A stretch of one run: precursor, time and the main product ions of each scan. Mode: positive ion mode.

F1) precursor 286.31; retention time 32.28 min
(269.257 100.0) (240.204 20.5) (251.259 18.3) (256.912 12.2) (258.290 11.5)
(244.288 9.8) (162.180 8.9) (149.138 5.8) (135.104 5.4) (242.981 5.4)
(227.038 4.8) (284.237 4.8) (229.228 4.1)

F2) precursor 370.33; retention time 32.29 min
(352.389 100.0) (334.342 22.6) (353.415 14.4) (340.405 11.1) (328.384 9.2)
(310.294 5.2) (324.280 5.2) (323.382 4.4)

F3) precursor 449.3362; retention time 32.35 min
(431.417 100.0) (393.124 19.4) (391.380 11.8) (413.435 9.7) (389.428 9.0)
(403.286 6.9) (375.391 6.4) (432.328 5.4) (421.440 5.3) (430.509 4.6)

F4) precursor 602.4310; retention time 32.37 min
(515.356 100.0) (585.494 71.1) (584.748 44.4) (584.045 36.9) (557.559 18.3)
(546.502 17.7) (544.632 15.2) (542.170 13.5) (567.462 12.2) (490.399 11.7)
(539.590 10.7) (392.275 9.9) (593.240 9.5) (566.566 9.0)

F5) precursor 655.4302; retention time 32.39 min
(638.467 100.0) (637.536 18.3) (599.385 9.0) (597.582 8.0) (636.640 6.3)
(311.365 4.8) (595.506 4.8) (543.428 4.6)

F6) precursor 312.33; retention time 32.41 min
(294.307 100.0) (295.246 46.9) (256.241 35.8) (276.241 25.7) (257.136 18.4)
(284.235 14.6) (214.221 13.9) (111.029 11.8) (268.284 8.7) (270.328 8.7)
(83.117 6.1) (277.243 5.9) (200.229 5.6) (123.125 5.4)

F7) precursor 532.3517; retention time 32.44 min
(420.200 100.0) (419.196 34.4) (364.167 32.0) (476.259 24.0) (363.165 15.8)
(293.205 13.4) (292.201 9.2) (378.190 7.1) (308.113 5.8) (513.420 5.6)
(213.030 5.6) (517.409 5.3) (307.109 5.1) (123.116 4.4)

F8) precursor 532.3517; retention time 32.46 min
(476.231 100.0) (514.443 30.2) (475.355 17.2) (515.459 11.6) (420.245 8.7)

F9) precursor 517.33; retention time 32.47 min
(461.272 100.0) (405.209 84.4) (404.206 47.3) (517.337 40.1) (460.268 24.5)
(443.270 11.1) (387.208 9.6) (403.203 7.3) (227.200 5.6) (348.144 5.1)
(349.146 4.8)

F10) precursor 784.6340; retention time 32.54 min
(270.315 100.0) (459.265 32.9) (403.202 32.2) (515.327 12.2) (184.073 4.6)

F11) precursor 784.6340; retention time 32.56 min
(515.298 100.0) (270.290 33.4) (459.227 10.9)

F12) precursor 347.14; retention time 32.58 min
(291.089 100.0) (329.324 15.6) (135.090 9.4) (149.124 6.8) (203.212 6.3)
(175.155 4.5)

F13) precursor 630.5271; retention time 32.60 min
(518.419 100.0) (519.415 21.0) (476.398 13.9) (475.427 8.7) (270.322 4.5)

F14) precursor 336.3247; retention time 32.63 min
(336.326 100.0) (319.299 77.7) (301.288 44.3) (109.101 15.8) (95.085 13.9)
(123.117 11.4) (97.101 10.0) (149.132 8.1) (135.117 8.1) (128.107 7.2)
(137.132 7.1) (121.101 7.0) (114.091 6.3) (111.116 6.0)

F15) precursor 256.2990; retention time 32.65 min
(239.281 100.0) (221.147 93.7) (203.161 34.6) (238.174 26.0) (196.168 8.4)
(201.111 5.5) (137.094 4.8) (97.134 4.3)

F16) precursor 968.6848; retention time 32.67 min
(227.191 100.0) (594.178 16.2) (951.548 14.9) (255.239 5.7) (612.306 4.6)
(283.318 4.3)

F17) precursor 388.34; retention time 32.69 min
(371.295 100.0) (370.315 98.7) (332.202 22.7) (379.391 17.4) (343.366 11.1)
(333.081 9.5) (353.431 8.6) (342.402 7.8) (233.819 7.6) (248.286 7.6)
(123.117 6.8) (380.423 5.7) (331.137 5.5) (217.135 4.8)

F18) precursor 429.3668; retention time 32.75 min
(411.449 100.0) (341.057 34.0) (373.306 33.9) (412.376 31.5) (317.118 19.6)
(303.266 18.5) (311.296 16.6) (384.380 14.6) (383.165 13.4) (393.382 11.2)
(301.057 11.1) (319.062 9.7) (359.330 9.5) (342.120 9.3)

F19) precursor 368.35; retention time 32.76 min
(368.354 100.0) (309.314 26.3) (350.340 22.5) (337.309 21.7) (298.310 20.2)
(310.310 9.2) (340.356 9.1) (282.315 8.4) (102.091 5.1) (326.341 4.9)
(323.331 3.8) (319.298 3.3) (97.101 3.1) (111.116 2.9)

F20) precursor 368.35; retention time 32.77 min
(350.346 100.0) (337.278 72.4) (340.356 38.5) (298.298 25.2) (310.375 12.2)
(351.179 9.4) (309.327 7.5) (326.333 6.3) (319.325 5.4) (332.408 5.1)
(270.299 4.2)

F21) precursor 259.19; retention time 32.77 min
(203.106 100.0) (203.142 79.0) (217.122 64.0) (175.112 55.1) (234.970 53.7)
(147.083 53.7) (119.155 50.6) (120.988 48.1)

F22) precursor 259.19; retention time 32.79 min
(147.060 100.0) (241.158 52.1) (129.092 44.1) (242.044 14.5) (203.201 9.8)
(231.254 6.2)

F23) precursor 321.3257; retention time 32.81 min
(303.321 100.0) (153.132 11.1) (109.074 11.0) (225.278 10.6) (177.226 10.0)
(304.360 9.2) (111.124 9.0) (123.142 7.6) (121.153 7.1) (265.289 6.3)
(209.218 5.9) (207.237 5.8) (163.164 5.6) (263.318 5.2)

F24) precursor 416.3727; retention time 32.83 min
(371.253 100.0) (399.291 26.5) (398.279 17.3) (361.217 8.8) (343.274 7.8)
(360.296 4.1)

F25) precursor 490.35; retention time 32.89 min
(473.363 100.0) (472.655 26.4) (455.402 10.5) (329.230 7.6) (273.132 5.6)
(151.125 5.3) (471.682 4.3)

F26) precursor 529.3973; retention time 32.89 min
(417.218 100.0) (473.280 54.5) (361.155 15.7) (267.114 4.5)

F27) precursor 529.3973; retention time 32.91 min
(473.317 100.0) (511.432 10.2) (417.193 8.3) (512.505 8.0)

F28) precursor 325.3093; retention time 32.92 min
(325.306 100.0) (307.299 39.5) (95.085 11.8) (97.101 9.4) (109.101 9.3)
(289.289 8.0) (135.116 7.1) (123.117 6.9) (149.132 6.4) (111.117 5.8)
(282.315 5.8) (121.101 5.0) (137.132 4.4) (107.085 3.6)

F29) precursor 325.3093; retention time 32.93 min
(307.297 100.0) (289.280 36.3) (257.214 22.5) (69.080 12.6) (293.276 10.3)
(137.153 8.0) (269.330 7.7) (135.155 6.9) (81.097 5.9) (121.109 5.8)
(308.295 5.4) (241.104 5.1) (283.271 5.1) (97.098 5.0)

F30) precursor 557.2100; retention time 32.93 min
(501.311 100.0) (445.249 47.6) (295.145 9.9)

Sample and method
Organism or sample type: Homo sapiens
Mass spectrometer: LTQ Orbitrap Velos
Sample: material: primary human microvascular endothelial cells; time: 36 h; method: lipidomics, positive mode, HSS T3 column, LTQ Orbitrap Velos; treatment: icMERS-CoV infection; extract: MPLEx chloroform phase (lipids)
Title: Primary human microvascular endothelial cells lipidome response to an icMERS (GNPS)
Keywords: omics, lipidomics, MERS-CoV
